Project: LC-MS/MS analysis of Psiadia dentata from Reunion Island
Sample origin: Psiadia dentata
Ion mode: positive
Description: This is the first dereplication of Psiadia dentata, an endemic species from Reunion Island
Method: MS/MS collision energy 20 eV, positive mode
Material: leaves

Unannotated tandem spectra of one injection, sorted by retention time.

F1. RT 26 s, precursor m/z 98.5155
56.9648/79
72.9370/23
74.9762/9
81.9363/8
86.0036/14
87.0040/100
88.0239/15
90.9475/8
95.0088/50
96.0094/55

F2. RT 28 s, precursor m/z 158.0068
55.9344/33
97.0075/100
106.9919/43
108.9582/20
116.9764/10
125.0023/100
125.9611/17
131.1179/57
146.9614/17
153.9563/17

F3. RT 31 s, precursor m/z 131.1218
55.9343/10
70.0651/16
84.0806/10
88.0756/34
97.0076/79
99.0033/9
122.0193/9
125.0023/10
129.1018/10
131.1180/100

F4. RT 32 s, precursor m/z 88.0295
55.9343/48
56.9649/100
57.9350/8
70.9418/7
72.9371/49
74.9759/6
81.9371/20
85.0019/9
86.0067/21

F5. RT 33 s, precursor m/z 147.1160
58.0649/11
62.9287/31
64.9275/16
86.0600/9
97.0077/24
99.0916/100
121.9660/94
122.0194/30
123.9644/48
147.1127/39

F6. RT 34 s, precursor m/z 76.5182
46.9953/32
55.9366/12
56.9656/15
61.0078/10
62.0177/13
62.9884/12
63.9977/100

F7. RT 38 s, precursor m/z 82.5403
55.9349/2
56.9648/100
58.9978/7
60.9578/2
71.0288/4
71.9520/12
74.9757/6
77.0088/6
79.0177/9
80.0342/7

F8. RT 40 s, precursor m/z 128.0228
55.9343/14
56.9649/31
71.9519/17
78.9968/10
84.9596/49
88.0753/22
97.0074/100
102.9704/11
120.9808/28
123.0140/17

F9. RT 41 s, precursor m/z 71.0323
55.9337/53
57.4488/46
59.0005/100
60.7637/42
68.5265/67
71.0328/94

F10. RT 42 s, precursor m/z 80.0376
46.9949/4
55.9337/3
56.9647/100
61.0125/5
62.9900/3
63.9974/22
70.0119/3
74.9745/5
77.0070/4

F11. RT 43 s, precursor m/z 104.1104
45.0337/25
56.9648/51
58.0654/21
59.0728/6
60.0808/100
79.0179/9
88.0229/28
97.0076/9
97.0283/12
104.1070/77

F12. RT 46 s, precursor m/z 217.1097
138.9920/79
146.9612/93
149.0122/88
151.9370/95
167.0215/100
169.9501/79
177.0076/74
186.9682/78
190.9537/78
194.9821/72

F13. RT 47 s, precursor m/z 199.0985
55.9344/13
91.0541/18
117.9347/11
125.0023/28
128.9505/47
135.9453/19
146.9614/100
153.9557/52
158.9606/13
176.9723/28

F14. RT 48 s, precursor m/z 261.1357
84.9592/50
138.9912/53
149.0130/36
167.0238/100
203.0011/35
213.9690/35
219.0986/40
223.0497/64
255.9160/36
259.1154/80

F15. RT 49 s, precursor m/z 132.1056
56.9646/2
58.0652/57
59.0730/43
70.0650/6
78.9972/2
84.0808/4
88.0756/12
97.0073/18
99.0026/3
132.1018/100

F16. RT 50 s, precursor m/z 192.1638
59.0492/14
98.0964/49
105.9628/22
107.9601/11
116.1074/14
121.9662/100
123.9640/54
135.0439/20
156.1378/25
174.1488/69

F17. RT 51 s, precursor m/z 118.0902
55.0545/10
56.9649/21
58.0652/62
59.0730/63
72.0811/13
86.0036/22
95.0088/63
97.0077/52
104.0136/15
118.0863/100

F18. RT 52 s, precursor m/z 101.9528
56.9649/100
58.0650/8
60.9576/3
74.0956/6
74.9748/5
79.0176/19
88.0230/61
95.0088/14
97.0078/14
97.0281/24

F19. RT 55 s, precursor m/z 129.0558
55.9344/14
56.0496/10
56.9650/13
58.0652/15
59.0731/11
70.0651/15
84.0809/11
88.0753/48
97.0073/100
113.1075/10

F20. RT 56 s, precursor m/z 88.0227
55.9344/38
56.9649/100
60.9584/9
72.0812/7
72.9374/32
81.9368/19
86.0064/13
86.0610/8
88.0224/20

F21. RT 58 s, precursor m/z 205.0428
84.9594/86
120.9810/23
138.9912/100
146.9607/19
147.1153/24
162.0055/20
163.0184/29
180.9848/17
184.9685/34
198.9942/30

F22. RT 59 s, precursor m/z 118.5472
56.9652/37
58.0650/51
59.0727/49
60.0444/24
72.0810/26
86.0033/31
95.0086/100
97.0074/100
104.0142/26
108.9583/22

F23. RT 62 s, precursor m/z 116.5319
56.9651/25
58.0649/20
59.0731/13
72.0808/25
72.9370/19
74.9305/14
87.0915/39
90.9470/19
97.0074/39
108.9579/100

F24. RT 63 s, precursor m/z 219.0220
84.9587/33
138.9927/39
146.9622/25
147.1175/25
154.9323/25
169.0270/36
169.9491/25
190.9542/66
194.9839/24
217.1044/100

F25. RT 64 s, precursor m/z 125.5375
55.9344/7
56.9649/51
71.9515/20
80.0494/7
84.9595/100
102.9699/15
108.9580/18
117.9587/7
120.9808/38
123.0556/9

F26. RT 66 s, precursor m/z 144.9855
62.9292/37
64.9271/18
84.9597/25
97.0077/23
99.0919/86
120.9810/11
121.9663/100
122.0190/29
123.9647/51
138.9916/42

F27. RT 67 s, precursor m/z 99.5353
56.9649/100
74.9751/6
79.0176/18
86.0047/5
87.0038/13
88.0230/57
95.0087/17
96.0093/8
97.0076/8
97.0282/17

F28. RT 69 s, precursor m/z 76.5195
46.9958/17
55.9347/13
56.9644/30
61.0116/13
62.0186/7
62.9910/13
63.9980/100
72.0299/6

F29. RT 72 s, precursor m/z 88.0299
53.9390/5
55.9346/28
56.9647/100
57.9345/7
60.9572/6
71.9534/6
72.9376/28
77.9986/6
81.9374/14
86.0065/19

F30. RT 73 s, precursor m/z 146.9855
58.0652/12
62.9290/39
64.9273/18
97.0077/22
98.9500/11
99.0917/100
121.9662/87
122.0193/29
123.9642/51
145.1331/10

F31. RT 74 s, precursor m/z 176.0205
91.0546/54
97.0081/29
106.9917/28
115.0547/30
117.0699/100
125.0025/76
138.9912/36
152.0238/42
167.0228/36
169.9478/36

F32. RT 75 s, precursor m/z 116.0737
56.9647/13
58.0649/17
59.0728/19
72.0808/13
72.9367/18
74.9308/9
87.0919/22
90.9481/16
97.0079/39
108.9587/100

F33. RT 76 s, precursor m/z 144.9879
62.9291/36
64.9271/17
84.9599/19
97.0070/20
99.0918/85
120.9809/14
121.9661/100
122.0189/35
123.9645/46
138.9914/40

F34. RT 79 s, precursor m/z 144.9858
62.9289/38
64.9274/17
84.9595/23
97.0072/21
98.9502/12
99.0918/94
121.9661/100
122.0198/33
123.9643/51
138.9916/41

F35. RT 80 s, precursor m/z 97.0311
56.9646/76
71.0298/15
72.0284/20
72.9370/26
81.0328/17
83.0385/15
86.0041/29
87.0036/100
90.9462/18
95.0085/60

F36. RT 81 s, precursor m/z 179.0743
56.9649/32
91.0546/40
108.9579/14
115.0546/25
117.0699/100
119.0491/21
131.9755/15
138.9913/17
143.0495/16
174.9849/36

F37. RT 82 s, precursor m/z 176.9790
56.9647/27
91.0542/46
106.9919/20
115.0544/27
117.0696/100
125.0023/35
138.9916/28
152.0233/19
169.9496/19
174.9853/26

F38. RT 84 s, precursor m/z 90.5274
55.9347/11
56.9648/67
72.9375/14
74.9747/4
77.9983/4
80.0346/5
81.9374/6
87.0040/100
88.0057/5
88.0229/11

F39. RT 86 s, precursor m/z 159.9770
55.9345/37
88.0752/10
97.0080/100
106.9919/36
108.9584/23
125.0028/97
125.9613/15
131.1181/67
146.9613/17
153.9561/15

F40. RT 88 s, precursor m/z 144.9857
56.9648/11
62.9287/35
64.9274/17
84.9596/26
97.0078/18
99.0914/82
121.9659/100
122.0191/36
123.9642/47
138.9909/37

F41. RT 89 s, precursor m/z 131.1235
56.9647/9
62.9289/11
70.0650/14
86.0964/8
88.0756/35
97.0073/100
99.0037/12
120.0232/8
122.0192/11
129.1019/11

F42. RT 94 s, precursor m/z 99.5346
56.9648/100
74.9755/7
79.0178/20
86.0043/6
87.0038/10
88.0228/55
95.0085/18
96.0087/8
97.0086/10
97.0283/19

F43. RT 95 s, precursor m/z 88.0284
55.9343/37
56.9646/100
60.0440/7
60.9584/8
71.9298/7
71.9517/11
72.9368/38
77.9970/7
81.9377/16
86.0059/19

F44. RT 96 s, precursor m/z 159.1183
55.9344/27
97.0074/92
106.9919/35
108.9582/12
116.9766/11
125.0024/100
125.9619/8
131.1178/51
146.9613/13
153.9556/13

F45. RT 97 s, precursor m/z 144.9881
62.9288/37
64.9270/15
84.9596/28
97.0077/18
99.0917/100
120.9801/12
121.9660/96
122.0192/29
123.9642/55
138.9918/35

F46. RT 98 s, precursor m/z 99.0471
55.0536/9
56.9649/100
79.0177/25
86.0040/12
87.0041/25
88.0230/77
95.0091/35
96.0093/14
97.0080/16
97.0281/24

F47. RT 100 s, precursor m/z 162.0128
55.9347/19
56.9650/16
80.9451/16
84.9596/48
108.9579/18
116.9672/20
131.1177/100
132.1212/21
138.9913/66
139.9830/18

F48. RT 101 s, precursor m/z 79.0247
46.9947/8
56.9649/100
61.0111/6
62.0184/4
62.9895/9
63.9975/74
65.9940/4
67.5098/5
74.9751/10
76.5150/50

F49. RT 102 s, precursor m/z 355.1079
83.0856/21
163.0395/100
195.1237/22
250.9383/43
305.8536/20
323.8700/21
330.9385/21
333.8492/47
335.1927/23
351.8635/33

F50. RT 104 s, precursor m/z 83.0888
55.9344/3
56.9648/100
60.9569/4
65.9942/3
71.9523/18
74.9761/7
77.0172/4
79.0178/7

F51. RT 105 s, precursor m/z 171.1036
78.9972/34
84.9595/56
97.0072/86
120.0235/38
122.0191/46
130.0074/37
138.9911/77
148.0185/100
150.0143/39
167.9506/37

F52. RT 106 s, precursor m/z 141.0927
56.9649/36
84.9596/51
97.0079/34
108.9584/100
116.9669/62
120.0235/47
126.9690/66
131.9740/32
136.9537/26
138.9915/75

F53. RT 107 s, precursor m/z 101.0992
56.9647/100
74.9750/6
79.0179/24
86.0029/3
87.0037/5
88.0229/62
92.9852/5
95.0088/10
97.0070/11
97.0281/24

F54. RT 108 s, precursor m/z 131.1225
56.9649/11
70.0650/17
84.0806/9
88.0756/47
97.0078/100
99.0041/14
121.9662/9
122.0193/9
125.0027/10
129.1027/10

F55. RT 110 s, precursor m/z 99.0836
56.9648/100
74.9751/6
79.0180/19
87.0044/17
88.0231/63
92.9853/5
95.0088/22
96.0088/6
97.0083/13
97.0285/24

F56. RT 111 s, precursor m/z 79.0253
46.9950/13
56.9650/100
61.0108/8
62.0196/4
62.9904/6
63.9977/67
65.9939/6
67.5099/7
74.9751/4
76.5150/39

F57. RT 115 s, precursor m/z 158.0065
55.9345/25
74.9306/10
97.0075/94
106.9920/35
108.9579/15
125.0023/100
125.9607/12
131.1178/61
146.9609/14
153.9560/12

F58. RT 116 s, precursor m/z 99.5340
56.9647/100
79.0178/18
86.0033/7
87.0037/14
88.0228/62
92.9861/6
95.0089/25
96.0088/5
97.0074/11
97.0283/29

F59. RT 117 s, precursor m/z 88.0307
45.0340/5
55.9344/29
56.9650/100
72.9370/38
74.9750/6
78.0005/7
79.0190/5
81.9375/14
86.0054/10
86.0601/6

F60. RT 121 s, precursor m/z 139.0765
56.9646/52
79.0214/23
96.0332/21
105.0388/74
108.9586/56
114.0441/28
116.9664/100
126.9684/44
131.9746/23
136.0001/22

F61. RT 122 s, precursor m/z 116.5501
55.0547/19
56.9647/30
58.0650/22
59.0729/25
72.0810/22
72.9380/24
87.0912/53
97.0075/52
105.0383/25
108.9584/100

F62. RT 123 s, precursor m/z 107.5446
55.9345/4
56.9646/10
86.0066/7
87.0039/100
95.0107/5
96.0092/68
97.0081/5
97.9837/4
99.9474/4
105.0142/5

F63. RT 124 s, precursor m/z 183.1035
84.9593/45
97.9687/60
108.9580/62
113.9640/53
126.9688/33
131.9743/100
138.9913/57
148.9769/24
159.9691/46
180.0178/17

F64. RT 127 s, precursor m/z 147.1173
56.9645/10
58.0655/12
62.9291/29
64.9271/17
97.0075/21
99.0919/100
112.1000/9
121.9662/87
122.0195/37
123.9645/54

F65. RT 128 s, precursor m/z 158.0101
55.9342/27
97.0075/94
106.9920/32
108.9583/16
116.9764/11
125.0024/100
125.9608/14
131.1178/62
146.9616/16
153.9557/13

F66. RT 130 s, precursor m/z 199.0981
81.0701/17
91.0542/23
106.9921/17
125.0021/35
128.9507/51
135.9455/23
146.9611/100
153.9559/63
174.9845/19
176.9719/25

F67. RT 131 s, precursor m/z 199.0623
81.0697/16
91.0544/22
125.0024/32
128.9507/55
135.9462/22
146.9612/100
153.9558/47
158.9615/16
174.9847/17
176.9720/26

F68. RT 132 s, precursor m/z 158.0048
55.9345/24
97.0076/100
106.9921/35
108.9589/16
116.9765/10
125.0027/99
125.9612/11
131.1180/61
146.9616/15
153.9563/14

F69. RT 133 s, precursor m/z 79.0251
44.9793/4
46.9949/9
56.9649/100
61.0102/6
62.0181/4
62.9896/6
63.9977/80
67.5109/8
74.9748/6
76.5151/43

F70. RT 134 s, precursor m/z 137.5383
56.9648/24
79.0214/10
80.9447/14
91.0543/100
92.0577/9
97.0085/8
98.9750/7
106.9624/9
108.9571/10
116.9662/34

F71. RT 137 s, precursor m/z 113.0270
56.9649/26
72.9371/22
87.0036/22
87.0919/20
88.0228/13
90.9468/15
97.0088/38
98.0073/14
106.0147/20
108.9580/100

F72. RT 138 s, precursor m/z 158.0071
55.9344/26
88.0751/9
97.0075/87
106.9919/36
108.9581/11
125.0025/100
125.9604/11
131.1180/54
146.9614/11
153.9561/11

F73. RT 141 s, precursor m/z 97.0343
56.9649/66
62.9905/12
71.0290/10
81.0333/9
82.0130/11
86.0025/20
87.0040/100
90.9485/17
95.0090/56
95.0686/11

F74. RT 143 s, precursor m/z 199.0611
91.0538/18
106.9923/17
125.0024/38
128.9507/48
135.9453/18
146.9614/100
153.9559/52
158.9610/15
174.9854/17
176.9723/26

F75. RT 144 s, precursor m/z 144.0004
62.9290/33
84.9594/19
97.0078/14
99.0918/40
108.9580/16
120.9810/10
121.9664/100
122.0194/28
123.9644/18
138.9919/31

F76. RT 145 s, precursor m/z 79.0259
46.9950/14
55.9355/5
56.9648/100
61.0101/8
62.9897/12
63.9976/64
65.9938/6
67.5103/12
74.9750/8
76.5148/41

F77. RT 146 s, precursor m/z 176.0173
56.9652/64
91.0537/82
97.0078/39
117.0705/100
122.0193/37
125.0025/86
138.9915/50
150.0140/44
152.0233/37
167.0236/41

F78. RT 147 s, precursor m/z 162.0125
56.9648/20
80.9447/15
84.9595/52
108.9592/14
116.9664/30
120.9807/20
131.1184/100
132.1210/22
138.9914/69
139.9824/24

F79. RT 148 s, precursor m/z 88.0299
55.9350/37
56.9649/100
57.9351/8
71.9518/10
72.9374/29
74.9758/10
79.0174/11
81.9367/17
84.0037/9
86.0048/14

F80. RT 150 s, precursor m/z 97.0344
55.0544/13
56.9648/100
71.0294/17
83.0155/17
86.0035/36
87.0044/65
90.9478/15
91.0546/12
95.0087/51
95.0197/19

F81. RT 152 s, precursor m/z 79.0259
46.9954/18
55.9334/5
56.9649/100
61.0112/6
62.0180/5
62.9901/14
63.9978/92
67.5107/16
74.9745/15
76.5151/44

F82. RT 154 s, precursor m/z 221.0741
56.9648/47
57.0694/73
83.0855/78
84.9595/95
109.1011/56
138.9911/100
147.1180/55
180.9819/60
190.9542/85
221.0706/46

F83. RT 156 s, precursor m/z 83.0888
55.0547/4
55.9341/5
56.9648/100
71.9514/15
74.9748/6
77.0175/3
79.0175/9
80.0350/3

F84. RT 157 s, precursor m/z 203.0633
56.9647/32
84.9595/67
102.9696/16
120.9805/25
128.9509/10
137.0120/11
138.9909/100
146.9612/20
153.9555/13
165.0062/18

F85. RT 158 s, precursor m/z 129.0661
55.9341/7
56.0494/11
56.9647/15
70.0651/15
78.9972/10
84.0808/10
87.0917/7
88.0758/44
97.0072/100
120.0239/7

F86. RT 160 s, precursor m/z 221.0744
84.9592/70
105.0702/48
138.9914/76
154.9332/37
160.0204/48
169.0263/39
172.9427/49
180.9845/46
190.9536/100
208.9639/63

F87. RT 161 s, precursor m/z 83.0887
56.0489/2
56.9648/100
60.9582/5
65.9928/2
71.9521/11
74.9755/4
79.0176/12

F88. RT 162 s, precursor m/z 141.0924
55.0544/28
56.9648/71
84.9595/49
97.0075/44
108.9578/100
116.9658/91
120.0231/43
126.9682/72
131.9737/31
138.9908/80

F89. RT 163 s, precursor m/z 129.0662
56.0498/11
56.9649/11
70.0652/18
78.9969/10
84.0807/8
88.0757/38
97.0074/100
113.1076/9
120.0235/9
125.0026/11

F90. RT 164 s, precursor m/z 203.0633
56.9647/31
84.9595/63
128.9510/51
135.9456/23
138.9913/100
146.9613/93
153.9556/45
180.9849/28
184.9679/23
198.9956/33

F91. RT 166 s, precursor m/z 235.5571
99.9871/12
136.0084/17
138.9914/9
163.0393/100
201.9224/8
203.9381/15
206.9789/10
213.0071/9
213.9225/17
231.0154/15

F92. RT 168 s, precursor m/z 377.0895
79.0215/16
250.9352/21
331.2140/25
334.1623/14
334.8847/17
335.1633/14
335.1824/13
337.2031/13
365.8706/17
377.0840/100

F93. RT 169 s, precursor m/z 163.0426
56.9644/16
80.9450/13
84.9597/59
91.0538/10
102.9703/10
116.9669/22
120.9802/19
138.0341/9
138.9917/100
139.9831/18

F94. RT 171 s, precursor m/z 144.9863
58.0651/13
62.9289/36
64.9276/16
84.9594/28
97.0077/17
99.0919/85
121.9661/100
122.0194/32
123.9643/46
138.9914/39

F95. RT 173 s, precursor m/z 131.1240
55.0543/9
56.0500/9
56.9649/11
70.0653/18
78.9969/11
84.0808/9
88.0755/47
97.0075/100
99.0032/11
122.0195/10

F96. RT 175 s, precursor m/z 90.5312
55.9346/10
56.9648/60
60.0459/4
60.9571/5
72.9376/13
79.0177/6
81.9371/4
86.0064/6
87.0039/100
88.0228/21

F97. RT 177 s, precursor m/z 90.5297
55.9344/14
56.9649/87
57.9357/5
72.9370/17
74.9755/9
77.0077/6
79.0172/10
81.9363/8
87.0040/100
88.0228/12

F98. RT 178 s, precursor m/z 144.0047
62.9290/27
84.9597/20
97.0076/15
99.0917/35
108.9581/14
121.9658/100
122.0189/24
123.9643/22
131.9619/10
138.9913/35

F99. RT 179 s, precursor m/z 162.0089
56.9647/14
84.9595/38
97.0075/15
116.9666/21
120.9809/19
131.1176/100
132.1204/26
138.0337/15
138.9915/66
139.9821/17

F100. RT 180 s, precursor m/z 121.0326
56.9644/18
72.9375/16
80.0494/26
86.0029/39
95.0088/100
97.0080/23
99.9483/20
104.0144/20
108.9588/57
117.9589/28
